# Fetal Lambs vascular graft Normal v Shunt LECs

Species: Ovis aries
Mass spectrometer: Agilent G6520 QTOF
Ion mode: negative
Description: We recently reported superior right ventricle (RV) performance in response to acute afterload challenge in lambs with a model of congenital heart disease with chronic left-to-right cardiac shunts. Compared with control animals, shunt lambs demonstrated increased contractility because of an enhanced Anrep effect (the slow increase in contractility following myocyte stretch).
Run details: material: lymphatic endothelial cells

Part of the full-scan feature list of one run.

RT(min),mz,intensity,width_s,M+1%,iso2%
2.56,194.877,2.4e3,35,-,-
2.56,361.012,2.1e3,29,-,-
2.56,192.881,2.1e3,57,-,-
2.56,363.010,1.4e3,27,-,-
2.56,440.934,1.2e3,16,-,-
2.56,173.026,1.2e3,12,-,-
2.56,129.054,1.2e3,27,-,-
2.56,176.983,9.8e2,9,-,-
2.56,320.233,9.1e2,14,-,-
2.56,464.896,9.1e2,16,-,-
2.58,168.964,1.7e3,13,-,-
2.58,418.889,1.6e3,36,-,-
2.58,413.103,1.2e3,25,-,-
2.58,194.935,1.1e3,18,-,-
2.58,472.907,1.0e3,13,-,-
2.58,290.972,1.0e3,21,-,-
2.58,226.956,9.2e2,30,-,-
2.60,171.102,2.3e3,25,-,-
2.60,299.199,1.5e3,21,-,-
2.60,434.903,1.5e3,11,-,-
2.60,292.201,1.2e3,17,-,-
2.60,211.132,1.2e3,12,-,-
2.60,312.171,1.1e3,16,-,-
2.60,458.919,1.1e3,25,-,-
2.60,313.044,1.0e3,8,-,-
2.60,185.153,9.8e2,38,-,-
2.60,514.970,9.7e2,9,-,-
2.61,286.977,2.2e3,21,-,-
2.61,295.228,2.1e3,26,-,-
2.61,978.977,2.0e3,412,-,-
2.61,227.949,1.7e3,22,-,-
2.61,1032.985,1.6e3,28,-,-
2.61,432.905,1.5e3,33,-,-
2.61,203.906,1.4e3,15,-,-
2.61,492.930,1.2e3,31,-,-
2.61,365.005,1.2e3,9,-,-
2.61,416.894,1.1e3,15,-,-
2.61,338.971,1.1e3,20,-,-
2.61,295.063,9.8e2,7,-,-
2.61,291.965,9.6e2,7,-,-
2.63,293.190,2.2e3,13,-,-
2.63,408.860,2.1e3,77,34,-
2.63,361.016,2.1e3,14,-,-
2.63,249.149,1.7e3,13,-,-
2.63,470.892,1.5e3,17,-,-
2.63,287.974,1.4e3,17,-,-
2.63,174.950,1.0e3,15,-,-
2.63,307.197,1.0e3,10,-,-
2.63,299.253,9.9e2,14,-,-
2.65,755.984,9.8e2,26,-,-
2.66,182.964,2.4e3,34,-,-
2.66,468.887,1.8e3,17,-,-
2.66,229.947,1.7e3,18,-,-
2.66,287.971,1.7e3,14,-,-
2.66,301.216,1.6e3,24,-,-
2.66,445.188,1.6e3,9,-,-
2.66,1006.022,1.4e3,29,-,-
2.66,783.006,1.3e3,25,-,-
2.66,110.976,1.2e3,7,-,-
2.66,269.246,1.2e3,54,-,-
2.66,490.935,1.2e3,25,-,-
2.66,857.974,1.1e3,24,-,-
2.66,412.861,1.1e3,8,-,-
2.66,307.200,1.1e3,13,-,-
2.66,157.085,1.1e3,7,-,-
2.66,999.925,1.1e3,25,-,-
2.66,1186.151,1.0e3,33,-,-
2.66,444.940,1.0e3,10,-,-
2.68,297.151,2.4e3,20,-,-
2.68,220.919,2.3e3,14,-,-
2.68,1033.987,2.2e3,39,27,-
2.68,994.032,2.1e3,27,-,-
2.68,1008.027,2.0e3,45,-,-
2.68,297.243,1.9e3,17,-,-
2.68,385.109,1.8e3,7,-,-
2.68,867.003,1.8e3,32,-,-
2.68,254.901,1.7e3,43,-,-
2.68,727.990,1.7e3,11,-,-
2.68,691.975,1.4e3,47,-,-
2.68,321.214,1.3e3,14,-,-
2.68,288.973,1.3e3,33,-,-
2.68,91.034,1.3e3,10,-,-
2.68,205.901,1.2e3,16,-,-
2.68,1042.033,1.2e3,28,-,-
2.68,476.911,1.2e3,5,-,-
2.68,466.891,1.2e3,19,-,-
2.68,1036.067,1.1e3,28,-,-
2.68,280.052,1.1e3,4,-,-
2.68,289.970,9.6e2,16,-,-
2.68,207.137,9.4e2,10,-,-
2.68,335.224,9.4e2,9,-,-
2.68,129.015,9.1e2,14,-,-
2.68,125.096,9.0e2,21,-,-
2.70,196.875,1.6e3,34,-,-
2.70,420.881,1.5e3,8,-,-
2.70,187.096,1.5e3,28,-,-
2.70,158.919,1.3e3,24,-,-
2.70,306.218,1.2e3,14,-,-
2.70,373.258,1.2e3,16,-,-
2.70,486.946,1.1e3,8,-,-
2.70,1058.039,1.0e3,14,-,-
2.70,346.992,9.2e2,6,-,-
2.71,129.091,1.7e3,33,-,-
2.71,285.099,9.9e2,8,-,-
2.71,844.945,9.9e2,8,-,-
2.71,150.001,9.5e2,5,-,-
2.73,434.893,1.5e3,7,-,-
2.75,241.071,2.2e3,10,-,-
2.75,540.330,2.1e3,5,-,-
2.75,794.947,1.8e3,6,-,-
2.75,203.018,1.6e3,12,-,-
2.75,944.943,1.4e3,5,-,-
2.75,744.950,1.3e3,4,-,-
2.75,243.970,1.1e3,18,-,-
2.75,409.234,1.0e3,7,-,-
2.75,189.006,9.6e2,9,-,-
2.75,365.013,9.2e2,8,-,-
2.76,484.940,1.2e3,4,-,-
2.76,181.003,1.1e3,28,-,-
2.76,694.954,9.9e2,5,-,-
2.76,396.843,9.0e2,22,-,-
2.78,434.879,1.1e3,34,-,-
2.78,230.986,9.8e2,7,-,-
2.78,644.957,9.4e2,6,-,-
2.78,138.021,9.0e2,6,-,-
2.80,594.962,9.8e2,10,-,-
2.81,264.161,1.4e3,9,-,-
2.81,406.864,1.3e3,26,-,-
2.81,165.000,1.1e3,7,-,-
2.81,323.011,1.1e3,10,-,-
2.81,223.022,1.0e3,49,-,-
2.81,342.961,1.0e3,11,-,-
2.81,530.956,8.9e2,11,-,-
2.85,546.959,9.1e2,14,-,-
2.86,544.962,1.1e3,36,-,-
2.86,130.990,9.7e2,9,-,-
2.88,482.941,1.1e3,20,-,-
2.90,256.898,1.3e3,61,-,-
2.91,376.133,1.8e3,27,-,-
2.91,191.054,1.1e3,6,-,-
2.91,435.152,1.0e3,14,-,-
2.91,143.030,9.8e2,15,-,-
2.93,313.040,1.9e3,91,-,-
2.93,706.992,1.7e3,29,-,-
2.93,436.869,1.3e3,8,-,-
2.93,293.182,1.0e3,5,-,-
2.95,380.972,1.1e3,12,-,-
2.95,134.875,1.0e3,40,-,-
2.95,165.005,9.9e2,9,-,-
2.95,170.833,9.9e2,65,-,-
2.96,421.137,1.1e3,36,35,-
2.96,194.936,1.0e3,18,-,-
2.96,330.980,9.1e2,25,-,-
2.98,249.975,1.0e3,15,-,-
2.98,414.831,9.4e2,10,-,-
2.98,286.980,9.4e2,13,-,-
3.01,438.854,1.3e3,5,-,-
3.01,249.147,1.0e3,14,-,-
3.01,444.943,1.0e3,14,-,-
3.01,171.103,9.9e2,14,-,-
3.01,352.851,9.3e2,25,-,-
3.03,278.946,1.2e3,28,-,-
3.03,285.101,1.0e3,14,-,-
3.05,416.808,9.4e2,24,-,-
3.05,246.049,9.3e2,6,-,-
3.05,396.219,9.3e2,41,-,-
3.06,438.860,1.1e3,10,-,-
3.06,222.025,9.0e2,18,-,-
3.08,230.985,1.3e3,37,-,-
3.10,193.032,2.1e3,9,-,-
3.10,202.988,1.9e3,10,-,-
3.10,412.843,1.1e3,11,-,-
3.10,994.034,1.1e3,32,-,-
3.11,280.986,1.3e3,22,-,-
3.11,361.013,1.1e3,23,-,-
3.13,196.875,1.5e3,108,-,-
3.13,807.990,1.2e3,106,-,-
3.15,1176.234,1.0e3,334,-,-
3.15,342.963,9.0e2,23,-,-
3.15,241.974,9.0e2,10,-,-
3.16,203.019,1.5e3,7,-,-
3.16,158.919,8.8e2,97,-,-
3.18,161.005,1.1e3,14,-,-
3.18,249.153,9.3e2,11,-,-
3.18,286.977,8.8e2,23,-,-
3.20,436.864,1.2e3,47,-,-
3.20,440.855,9.0e2,14,-,-
3.21,243.968,1.4e3,34,-,-
3.21,293.186,1.2e3,12,-,-
3.21,138.869,9.0e2,31,-,-
3.23,412.842,1.4e3,47,-,-
3.25,208.070,1.0e3,35,-,-
3.25,226.954,8.8e2,23,-,-
3.26,605.997,1.8e3,519,-,-
3.26,618.474,1.4e3,15,62,-
3.26,1040.035,1.2e3,37,-,-
3.26,172.830,8.8e2,28,-,-
3.28,396.232,8.9e2,12,-,-
3.30,130.992,1.3e3,61,-,-
3.30,406.864,1.0e3,53,-,-
3.31,395.245,1.9e3,12,-,-
3.31,335.226,1.5e3,7,-,-
3.31,439.269,1.5e3,11,-,-
3.31,180.996,1.4e3,31,-,-
3.31,241.215,1.1e3,19,-,-
3.33,203.007,1.9e3,10,-,-
3.33,61.989,1.2e3,51,-,-
3.33,482.942,1.0e3,16,-,-
3.35,171.101,1.2e3,23,-,-
3.35,908.052,1.2e3,144,-,-
3.36,425.256,1.8e3,13,41,-
3.36,335.222,1.2e3,14,-,-
3.38,321.212,1.9e3,10,24,-
3.38,193.034,1.8e3,8,-,-
3.38,323.011,1.3e3,25,-,-
3.38,438.854,1.3e3,19,-,-
3.38,412.850,1.2e3,10,-,-
3.38,445.183,1.1e3,11,-,-
3.38,544.962,1.0e3,30,-,-
3.40,165.003,1.2e3,20,-,-
3.40,295.230,8.7e2,6,-,-
3.41,187.008,1.8e3,25,-,-
3.41,469.279,1.3e3,9,-,-
3.41,269.249,1.0e3,14,-,-
3.41,297.247,1.0e3,12,-,-
3.41,424.843,9.5e2,16,-,-
3.43,499.291,1.4e3,21,-,-
3.43,191.053,1.1e3,8,-,-
3.43,780.025,1.0e3,24,-,-
3.45,423.416,9.1e2,17,-,-
3.46,485.277,1.3e3,15,-,-
3.48,377.236,2.1e3,13,-,-
3.48,278.943,1.3e3,24,-,-
3.48,395.389,1.2e3,18,-,-
3.50,455.265,2.1e3,17,33,-
3.50,305.215,1.7e3,11,-,-
3.50,485.283,1.3e3,13,-,-
3.50,194.935,1.2e3,25,-,-
3.50,445.191,1.1e3,10,-,-
3.50,256.895,1.0e3,8,-,-
3.50,409.405,9.1e2,12,-,-
3.51,441.250,2.1e3,18,34,-
3.51,170.832,1.0e3,50,-,-
3.53,129.091,1.3e3,32,-,-
3.55,285.099,1.2e3,15,-,-
3.56,193.030,2.4e3,26,-,-
3.56,187.008,1.9e3,82,-,-
3.56,305.220,1.6e3,7,-,-
3.56,129.092,1.4e3,40,-,-
3.56,807.993,1.3e3,17,-,-
3.56,277.207,1.2e3,15,-,-
3.56,295.226,1.1e3,17,-,-
3.56,503.256,1.0e3,15,-,-
3.56,361.009,1.0e3,34,-,-
3.60,266.149,1.4e3,11,-,-
3.61,381.372,1.4e3,21,37,-
3.61,280.167,1.0e3,11,-,-
3.61,391.014,9.1e2,71,-,-
3.65,304.986,1.7e3,17,-,-
3.65,475.221,1.3e3,14,-,-
3.65,330.981,1.0e3,13,-,-
3.65,429.240,8.8e2,22,-,-
3.66,272.062,2.3e3,86,-,-
3.68,535.258,1.7e3,13,-,-
3.68,208.070,1.1e3,15,-,-
3.68,113.024,1.1e3,58,-,-
3.70,254.900,2.0e3,90,-,-
3.70,283.065,1.3e3,14,-,-
3.73,312.172,2.2e3,16,-,-
3.73,135.971,1.5e3,41,-,-
3.73,429.128,1.4e3,31,-,-
3.73,353.341,1.3e3,20,-,-
3.73,436.862,1.1e3,5,43,-
3.73,323.007,1.1e3,14,-,-
3.75,246.045,1.6e3,48,-,-
3.75,438.857,1.3e3,26,-,-
3.75,183.009,1.1e3,20,-,-
3.75,365.018,9.4e2,35,-,-
3.76,1008.026,1.2e3,156,-,-
3.76,165.002,1.2e3,18,-,-
3.76,486.943,1.0e3,43,-,-
3.76,424.842,1.0e3,13,-,-
3.76,440.855,9.2e2,22,-,-
3.76,233.043,9.1e2,15,-,-
3.78,286.976,1.1e3,19,-,-
3.80,521.238,1.2e3,13,-,-
3.81,243.970,1.2e3,15,-,-
3.81,470.894,1.0e3,8,-,-
3.81,434.881,1.0e3,15,-,-
3.83,323.013,1.1e3,9,-,-
3.83,1032.983,9.6e2,55,-,-
3.85,291.198,1.9e3,58,-,-
3.85,216.925,1.4e3,40,-,-
3.85,249.974,1.3e3,59,-,-
3.85,194.937,1.0e3,8,-,-
3.85,177.042,1.0e3,13,-,-
3.86,202.986,1.9e3,6,-,-
3.86,325.310,1.9e3,15,24,-
3.86,254.903,1.3e3,9,-,-
3.86,275.165,1.1e3,7,-,-
3.86,414.814,9.6e2,8,-,-
3.88,239.066,2.2e3,14,-,-
3.88,280.990,1.2e3,12,-,-
3.88,855.980,1.1e3,55,-,-
3.90,252.905,1.2e3,7,-,-
3.90,186.966,1.1e3,6,-,-
3.90,807.995,9.8e2,11,-,-
3.90,365.022,8.9e2,15,-,-
3.93,305.217,1.8e3,24,-,-
3.93,184.962,1.2e3,51,-,-
3.95,193.028,2.2e3,11,-,-
3.95,203.001,1.5e3,7,-,-
3.95,295.230,1.2e3,19,-,-
3.98,422.847,9.3e2,16,-,-
3.98,434.872,9.1e2,10,-,-
4.00,1032.975,8.9e2,28,-,-
4.01,304.985,1.7e3,7,-,-
4.01,202.987,1.6e3,11,-,-
4.01,285.100,1.4e3,21,-,-
4.01,218.928,1.2e3,49,-,-
4.01,361.011,9.8e2,5,-,-
4.01,122.968,8.8e2,35,-,-
4.03,202.032,1.2e3,23,-,-
4.03,341.108,1.2e3,78,-,-
4.03,380.254,1.1e3,26,-,-
4.05,351.240,1.5e3,5,-,-
4.05,243.968,1.4e3,47,-,-
4.05,161.003,1.0e3,88,-,-
4.06,365.266,1.5e3,26,-,-
4.06,203.017,1.3e3,8,-,-
4.06,280.981,1.2e3,15,-,-
4.06,367.244,1.0e3,27,-,-
4.06,402.976,8.8e2,27,-,-
4.10,113.024,1.1e3,29,-,-
4.10,396.214,9.7e2,14,-,-
4.11,305.218,1.8e3,23,-,-
4.11,291.201,1.7e3,6,-,-
4.11,235.180,1.1e3,48,-,-
4.11,323.010,1.1e3,5,-,-
4.11,309.279,1.0e3,21,-,-
4.11,342.964,9.5e2,9,-,-
4.11,470.885,9.2e2,5,-,-
4.13,319.230,1.4e3,69,-,-
4.13,230.984,1.1e3,15,-,-
4.13,256.898,1.1e3,37,-,-
4.13,339.203,1.0e3,14,-,-
4.13,233.043,9.8e2,11,-,-
4.13,1176.227,9.7e2,14,-,-
4.13,208.068,8.9e2,13,-,-
4.16,436.862,1.2e3,34,-,-
4.16,164.997,1.1e3,6,-,-
4.16,434.880,1.1e3,23,-,-
4.16,137.038,9.7e2,10,-,-
4.16,286.981,9.3e2,9,-,-
4.18,198.068,2.2e3,24,-,-
4.18,286.272,1.0e3,21,-,-
4.18,172.830,9.4e2,69,-,-
4.20,182.964,1.8e3,91,-,-
4.20,313.039,1.7e3,29,-,-
4.20,280.986,1.4e3,19,-,-
4.20,277.195,1.1e3,10,-,-
4.21,304.988,1.7e3,55,-,-
4.21,505.135,1.3e3,18,-,-
4.21,544.965,1.1e3,22,-,-
4.21,218.923,9.9e2,7,-,-
4.25,129.091,1.3e3,135,-,-
4.26,187.097,2.4e3,31,-,-
4.28,252.903,1.5e3,179,-,-
4.28,438.855,1.3e3,60,-,-
4.28,445.194,1.2e3,20,-,-
4.30,291.198,1.6e3,28,-,-
4.30,196.877,1.3e3,10,-,-
4.30,380.972,9.2e2,26,-,-
4.31,121.033,2.0e3,139,-,-
4.31,180.998,1.2e3,42,-,-
4.31,218.926,1.2e3,11,-,-
4.31,230.986,1.2e3,30,-,-
4.31,396.217,9.2e2,23,-,-
4.33,341.106,1.0e3,28,-,-
4.33,267.231,9.8e2,8,-,-
4.35,246.048,1.1e3,21,-,-
4.38,339.206,1.3e3,31,-,-
4.38,319.227,1.3e3,10,-,-
4.40,202.028,1.2e3,29,-,-
4.40,165.002,1.1e3,33,-,-
4.40,352.229,1.1e3,11,-,-
4.40,428.127,1.0e3,12,-,-
4.40,185.153,1.0e3,8,-,-
4.40,780.030,1.0e3,53,-,-
4.40,323.224,9.0e2,7,-,-
4.41,410.851,1.6e3,15,-,-
4.41,293.187,1.3e3,36,-,-
4.43,202.986,1.8e3,18,-,-
4.43,203.017,1.5e3,13,-,-
4.43,365.018,1.1e3,26,-,-
4.43,867.005,1.1e3,114,-,-
4.45,243.968,1.1e3,15,-,-
4.46,295.226,1.7e3,15,-,-
4.46,216.926,1.4e3,28,-,-
4.46,298.246,1.0e3,35,-,-
